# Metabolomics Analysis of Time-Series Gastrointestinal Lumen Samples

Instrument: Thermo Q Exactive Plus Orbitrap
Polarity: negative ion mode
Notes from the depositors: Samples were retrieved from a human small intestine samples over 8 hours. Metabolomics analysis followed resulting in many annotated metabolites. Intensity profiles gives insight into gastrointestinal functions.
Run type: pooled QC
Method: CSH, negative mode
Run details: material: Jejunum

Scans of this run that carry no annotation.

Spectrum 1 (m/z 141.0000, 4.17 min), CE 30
        mz  Intensity
---------------------
   85.9970        100

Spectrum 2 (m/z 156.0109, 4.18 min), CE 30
        mz  Intensity
---------------------
   78.9717          2
   79.9794          3
   92.0489         44
  156.0109        100

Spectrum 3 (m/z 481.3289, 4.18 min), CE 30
        mz  Intensity
---------------------
  144.1733         23
  181.9971         21
  186.9415         23
  203.0540         29
  391.2329        100
  458.3878         24

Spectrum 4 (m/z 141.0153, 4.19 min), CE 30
        mz  Intensity
---------------------
   93.3079        100
  106.6684         98
  123.2247         96

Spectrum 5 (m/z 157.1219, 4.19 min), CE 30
        mz  Intensity
---------------------
   75.0070          5
   93.0524         10
   96.9747          5
   98.9377         17
  113.0963          4
  113.9245         55
  154.1284          3
  157.1219        100

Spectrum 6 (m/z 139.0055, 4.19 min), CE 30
        mz  Intensity
---------------------
   77.3852          5
   96.9585        100
   99.9388          5
  124.3753          6
  139.0054         22

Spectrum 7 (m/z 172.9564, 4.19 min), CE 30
        mz  Intensity
---------------------
  154.9457        100
  172.9564         20

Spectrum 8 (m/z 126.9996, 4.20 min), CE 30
        mz  Intensity
---------------------
   78.0493         88
   84.2146         90
   85.4837         96
   94.4286         92
  118.2541        100

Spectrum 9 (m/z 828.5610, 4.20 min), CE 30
        mz  Intensity
---------------------
   75.9357          4
   78.9574         24
  152.9944         19
  182.1248          4
  201.2079          9
  223.0009          7
  241.0108         51
  241.2165         75
  259.0223          5
  288.2914         78
  377.2132          7
  539.2595         10
  828.5599        100

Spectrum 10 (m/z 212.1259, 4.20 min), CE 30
        mz  Intensity
---------------------
   92.0489         33
  134.0266          7
  136.0420         26
  140.9998         33
  146.0959         48
  148.1115        100
  156.0108         22

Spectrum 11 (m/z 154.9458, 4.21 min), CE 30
        mz  Intensity
---------------------
   72.9914          4
   92.0485          1
  154.9458        100

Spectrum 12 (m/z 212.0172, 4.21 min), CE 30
        mz  Intensity
---------------------
   92.0489         33
  134.0264          5
  136.0421         23
  140.9998         31
  146.0958         46
  148.1116        100
  156.0108         20

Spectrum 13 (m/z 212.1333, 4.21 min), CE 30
        mz  Intensity
---------------------
   92.0489         31
  136.0420         21
  140.9997         36
  146.0959         46
  148.1115        100
  156.0108         24

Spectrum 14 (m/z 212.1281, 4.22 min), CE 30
        mz  Intensity
---------------------
   92.0490         30
  134.0263          5
  136.0420         24
  140.9999         31
  146.0958         50
  148.1115        100
  156.0109         20

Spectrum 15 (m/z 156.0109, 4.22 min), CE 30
        mz  Intensity
---------------------
   73.0469          1
   78.9717          2
   79.9793          1
   82.9989          1
   92.0490         43
   95.0119          1
  156.0109        100

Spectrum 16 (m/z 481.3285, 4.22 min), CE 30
        mz  Intensity
---------------------
  326.7035         59
  391.2344        100

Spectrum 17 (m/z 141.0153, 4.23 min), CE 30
        mz  Intensity
---------------------
   76.1587         94
  115.7822        100

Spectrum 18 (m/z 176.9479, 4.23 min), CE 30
        mz  Intensity
---------------------
   94.9792          7
  156.9414        100
  158.9379          8
  176.9483         19

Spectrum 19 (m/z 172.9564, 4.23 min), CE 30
        mz  Intensity
---------------------
  154.9457        100
  172.9564         20

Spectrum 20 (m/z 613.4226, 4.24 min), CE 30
        mz  Intensity
---------------------
  130.0527         66
  203.0570        100
  213.0798         79
  393.3828         83
  481.3004         97

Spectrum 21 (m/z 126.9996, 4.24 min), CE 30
        mz  Intensity
---------------------
   70.6915         90
   73.9131         80
   86.5460         89
   91.8745         95
   94.2336         97
   96.6462         94
  109.6349         77
  116.7149        100

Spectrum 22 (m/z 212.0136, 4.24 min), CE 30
        mz  Intensity
---------------------
   92.0489         32
  134.0267          5
  136.0421         25
  140.9998         32
  146.0959         51
  148.1115        100
  156.0107         23
  212.0100          6

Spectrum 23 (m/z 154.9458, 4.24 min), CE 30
        mz  Intensity
---------------------
   72.9915          2
  154.9457        100

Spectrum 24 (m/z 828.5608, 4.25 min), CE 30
        mz  Intensity
---------------------
   78.9573         13
  123.1619          6
  152.9941          8
  223.0004          7
  241.0102         46
  241.2162         55
  288.2917         76
  377.2065          8
  708.4126          8
  828.5613        100

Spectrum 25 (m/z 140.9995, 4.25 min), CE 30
        mz  Intensity
---------------------
   77.5322         89
   91.3764         97
   96.4892        100
  125.7101         82

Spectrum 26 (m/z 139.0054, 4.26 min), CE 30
        mz  Intensity
---------------------
   73.9700          4
   96.9585        100
  139.0050         26

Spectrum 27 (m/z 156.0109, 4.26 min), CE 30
        mz  Intensity
---------------------
   78.9719          2
   79.9794          2
   92.0489         47
  156.0109        100

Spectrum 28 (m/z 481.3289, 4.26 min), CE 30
        mz  Intensity
---------------------
   76.1059         80
   79.0810         76
  260.0290         84
  304.2173        100

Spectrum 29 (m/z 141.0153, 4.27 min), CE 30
        mz  Intensity
---------------------
   70.9599         71
   70.9646         68
   73.9201         68
   81.1145         76
   84.8762         69
   86.0741         72
   98.9532         78
  100.0010         74
  110.0126         78
  110.0406         79
  113.8741        100
  117.0430         86
  118.9032         66
  139.1046         72

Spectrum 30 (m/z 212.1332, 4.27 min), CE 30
        mz  Intensity
---------------------
   92.0489         31
  134.0266          5
  136.0420         23
  140.9998         38
  146.0959         50
  148.1115        100
  156.0109         27

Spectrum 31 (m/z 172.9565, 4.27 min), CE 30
        mz  Intensity
---------------------
  154.9457        100
  172.9564         20

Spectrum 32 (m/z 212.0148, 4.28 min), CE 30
        mz  Intensity
---------------------
   92.0489         33
  134.0266          5
  136.0420         20
  140.9999         32
  146.0958         47
  148.1115        100
  156.0110         24

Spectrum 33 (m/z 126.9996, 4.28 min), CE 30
        mz  Intensity
---------------------
  126.8372         24
  126.9035        100

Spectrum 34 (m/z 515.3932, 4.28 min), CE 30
        mz  Intensity
---------------------
   76.3408         15
  117.3128         14
  197.0243        100
  304.2149         21
  324.4122         15
  402.0571         14

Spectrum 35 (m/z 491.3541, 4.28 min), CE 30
        mz  Intensity
---------------------
   96.5637         89
   97.5495         78
  181.6250         88
  203.0592        100

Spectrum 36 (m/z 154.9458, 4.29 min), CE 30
        mz  Intensity
---------------------
   72.9914          1
  154.9458        100

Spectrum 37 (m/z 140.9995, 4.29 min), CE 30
        mz  Intensity
---------------------
   71.2481         88
  122.9088        100
  139.2354         96

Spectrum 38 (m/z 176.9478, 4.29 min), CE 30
        mz  Intensity
---------------------
   94.9788          8
  156.9414        100
  158.9371          8
  176.9483         17

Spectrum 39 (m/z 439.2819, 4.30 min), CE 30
        mz  Intensity
---------------------
   83.0486         95
  155.8793         69
  203.0620         90
  292.9387         66
  335.7690         73
  356.8606        100

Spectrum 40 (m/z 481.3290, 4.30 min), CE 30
        mz  Intensity
---------------------
  120.0518         21
  165.1032         31
  201.2259         25
  277.7059         23
  391.2327        100

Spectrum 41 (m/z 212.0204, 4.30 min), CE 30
        mz  Intensity
---------------------
   92.0490         29
  134.0265          5
  136.0420         21
  140.9999         26
  146.0958         45
  148.1116        100
  156.0108         22

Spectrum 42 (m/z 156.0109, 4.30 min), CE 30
        mz  Intensity
---------------------
   78.9716          1
   79.9796          4
   92.0489         43
   93.9585          1
  156.0109        100

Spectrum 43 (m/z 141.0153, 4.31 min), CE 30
        mz  Intensity
---------------------
   74.6687         95
   92.5654        100
  110.9203         96

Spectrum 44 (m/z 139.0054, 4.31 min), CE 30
        mz  Intensity
---------------------
   74.8495          5
   80.8270          4
   96.9584        100
  121.1800          4
  139.0056         27

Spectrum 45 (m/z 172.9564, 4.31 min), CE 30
        mz  Intensity
---------------------
   76.9684          2
  154.9458        100
  172.9564         22

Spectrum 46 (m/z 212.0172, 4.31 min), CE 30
        mz  Intensity
---------------------
   92.0489         28
  134.0265          6
  136.0421         22
  140.9999         33
  146.0958         43
  148.1116        100
  156.0106         22

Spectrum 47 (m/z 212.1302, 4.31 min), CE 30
        mz  Intensity
---------------------
   92.0490         31
  134.0267          7
  136.0421         20
  140.9999         35
  146.0959         46
  148.1115        100
  156.0107         23

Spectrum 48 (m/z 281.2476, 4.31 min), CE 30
        mz  Intensity
---------------------
  203.0508          1
  281.2475        100

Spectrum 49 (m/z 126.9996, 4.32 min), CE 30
        mz  Intensity
---------------------
  100.9621        100

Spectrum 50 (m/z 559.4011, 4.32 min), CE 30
        mz  Intensity
---------------------
  199.1687        100
  203.0675          7
  242.0301          6
  328.9894          6
  385.7527          6
  506.3082          7

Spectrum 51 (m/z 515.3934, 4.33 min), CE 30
        mz  Intensity
---------------------
   82.9880        100
   86.2837         95
  159.5471         95
  469.3080         96

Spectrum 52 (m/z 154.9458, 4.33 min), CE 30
        mz  Intensity
---------------------
   72.9913          2
  154.9458        100

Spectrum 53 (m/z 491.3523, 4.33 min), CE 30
        mz  Intensity
---------------------
  369.2673         67
  388.7973         71
  391.2321        100

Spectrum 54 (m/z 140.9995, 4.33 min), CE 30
        mz  Intensity
---------------------
   98.9551        100
  105.3513         99

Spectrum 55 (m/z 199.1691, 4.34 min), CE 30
        mz  Intensity
---------------------
  140.9376          2
  184.9257          2
  199.1689        100

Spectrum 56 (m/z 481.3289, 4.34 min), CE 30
        mz  Intensity
---------------------
  201.2088         28
  201.2260         24
  391.2350        100
  449.9137         27

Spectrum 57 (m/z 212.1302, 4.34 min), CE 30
        mz  Intensity
---------------------
   92.0489         34
  134.0266          5
  136.0419         26
  140.9999         36
  146.0959         55
  148.1115        100
  156.0107         21

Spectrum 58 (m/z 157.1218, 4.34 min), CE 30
        mz  Intensity
---------------------
   75.0072          3
   96.9743          4
   98.9377         13
  113.9246         58
  130.1180          3
  157.1218        100

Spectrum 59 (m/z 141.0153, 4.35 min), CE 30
        mz  Intensity
---------------------
   73.0934        100
  104.7207         74
  112.3046         83

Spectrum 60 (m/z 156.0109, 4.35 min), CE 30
        mz  Intensity
---------------------
   78.9717          2
   79.9795          4
   92.0490         48
  150.0041          1
  156.0109        100

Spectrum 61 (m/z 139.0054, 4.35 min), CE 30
        mz  Intensity
---------------------
   91.1127          4
   96.9585        100
   99.0482          4
  126.0778          4
  139.0057         36

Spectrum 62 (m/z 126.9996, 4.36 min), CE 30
        mz  Intensity
---------------------
  100.1396         76
  115.8733         82
  117.0759        100

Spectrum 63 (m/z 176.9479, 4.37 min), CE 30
        mz  Intensity
---------------------
   94.9791          9
  156.9415        100
  158.9371         10
  176.9486         18

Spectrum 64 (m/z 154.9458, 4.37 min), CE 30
        mz  Intensity
---------------------
   72.9913          2
  154.9457        100

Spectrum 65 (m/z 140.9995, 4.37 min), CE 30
        mz  Intensity
---------------------
   75.3764        100
   90.7178         94

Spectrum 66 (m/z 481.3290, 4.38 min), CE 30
        mz  Intensity
---------------------
   82.0746         51
  201.2236         78
  391.2314        100

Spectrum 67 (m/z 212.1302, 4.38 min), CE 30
        mz  Intensity
---------------------
   92.0489         34
  134.0267          6
  136.0420         24
  140.9998         33
  146.0959         45
  148.1115        100
  156.0110         25

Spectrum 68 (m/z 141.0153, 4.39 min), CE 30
        mz  Intensity
---------------------
   86.2415        100
   99.6171         91
  131.4009         99

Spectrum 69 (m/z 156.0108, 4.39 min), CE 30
        mz  Intensity
---------------------
   78.9717          2
   79.9794          4
   92.0490         47
  156.0109        100

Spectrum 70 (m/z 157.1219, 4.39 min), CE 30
        mz  Intensity
---------------------
   75.0072          5
   93.0525          5
   98.9377         12
  113.0955          4
  113.9246         54
  157.1218        100

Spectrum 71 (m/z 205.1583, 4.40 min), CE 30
        mz  Intensity
---------------------
   89.3502          2
  101.7623          1
  103.5106          2
  120.3758          2
  122.5445          2
  125.2364          2
  126.2705          2
  126.7405          2
  183.7754          2
  203.0485          2
  205.1585        100

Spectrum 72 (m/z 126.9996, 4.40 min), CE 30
        mz  Intensity
---------------------
   74.9466        100
   82.1455         99

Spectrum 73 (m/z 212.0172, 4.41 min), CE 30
        mz  Intensity
---------------------
   92.0489         30
   93.0332          5
  136.0422         25
  140.9999         33
  146.0959         47
  148.1116        100
  156.0109         22
  212.0137          7

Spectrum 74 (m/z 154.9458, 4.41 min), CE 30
        mz  Intensity
---------------------
   72.9915          2
   94.0111          1
  151.9171          1
  154.9458        100

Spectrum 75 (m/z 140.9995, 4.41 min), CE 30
        mz  Intensity
---------------------
   82.7482        100
   88.0656         89
  104.6714         89

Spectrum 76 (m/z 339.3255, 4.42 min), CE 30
        mz  Intensity
---------------------
  339.2032          1
  339.2249          1
  339.3254        100
  339.4011          1
  339.4215          1

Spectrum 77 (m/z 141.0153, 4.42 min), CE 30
        mz  Intensity
---------------------
   92.4580         80
  109.2538         85
  141.0181        100

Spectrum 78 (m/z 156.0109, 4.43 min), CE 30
        mz  Intensity
---------------------
   78.9717          3
   79.9795          4
   92.0489         45
   93.0330          1
  156.0109        100

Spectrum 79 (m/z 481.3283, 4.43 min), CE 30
        mz  Intensity
---------------------
   72.5226         23
   74.4358         22
   82.0696         25
  148.5982         23
  157.7276         23
  198.1488        100
  391.2315         38

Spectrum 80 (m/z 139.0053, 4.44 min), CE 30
        mz  Intensity
---------------------
   96.9585        100
  114.2778          4
  117.2831          4
  127.4982          3
  139.0053         30

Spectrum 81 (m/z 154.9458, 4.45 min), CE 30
        mz  Intensity
---------------------
   72.9914          3
  110.0218          1
  116.8506          1
  154.9458        100

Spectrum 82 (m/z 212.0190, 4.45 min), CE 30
        mz  Intensity
---------------------
   92.0489         31
  134.0266          5
  136.0420         22
  140.9999         32
  146.0958         47
  148.1116        100
  156.0108         21

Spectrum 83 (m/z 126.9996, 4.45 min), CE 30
        mz  Intensity
---------------------
   72.0416         88
   81.4700         93
   89.8448         82
   94.7439         97
  104.5108         88
  120.2644        100

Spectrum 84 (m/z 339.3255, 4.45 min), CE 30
        mz  Intensity
---------------------
   84.8291          1
  339.3253        100

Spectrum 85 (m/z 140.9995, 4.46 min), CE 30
        mz  Intensity
---------------------
   90.1843        100

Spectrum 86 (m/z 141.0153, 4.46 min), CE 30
        mz  Intensity
---------------------
   73.3103         84
   87.3511        100
   97.8606         95

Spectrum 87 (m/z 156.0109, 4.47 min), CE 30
        mz  Intensity
---------------------
   78.9718          2
   79.9798          3
   92.0489         45
  156.0109        100

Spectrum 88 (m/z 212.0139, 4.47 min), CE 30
        mz  Intensity
---------------------
   92.0489         32
  136.0422         24
  140.9998         34
  146.0958         48
  148.1115        100
  156.0108         23

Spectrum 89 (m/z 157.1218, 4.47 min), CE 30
        mz  Intensity
---------------------
   75.0070          9
   93.0524          5
   98.9376         12
  113.0951          3
  113.9246         60
  114.9325          3
  157.1218        100

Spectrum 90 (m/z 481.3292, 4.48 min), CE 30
        mz  Intensity
---------------------
   70.6837         22
   73.4149         25
  108.6566         24
  110.7991         23
  142.1268         25
  391.2346        100

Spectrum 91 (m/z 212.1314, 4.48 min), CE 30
        mz  Intensity
---------------------
   92.0490         31
  136.0419         25
  140.9998         32
  146.0958         47
  148.1115        100
  156.0109         22
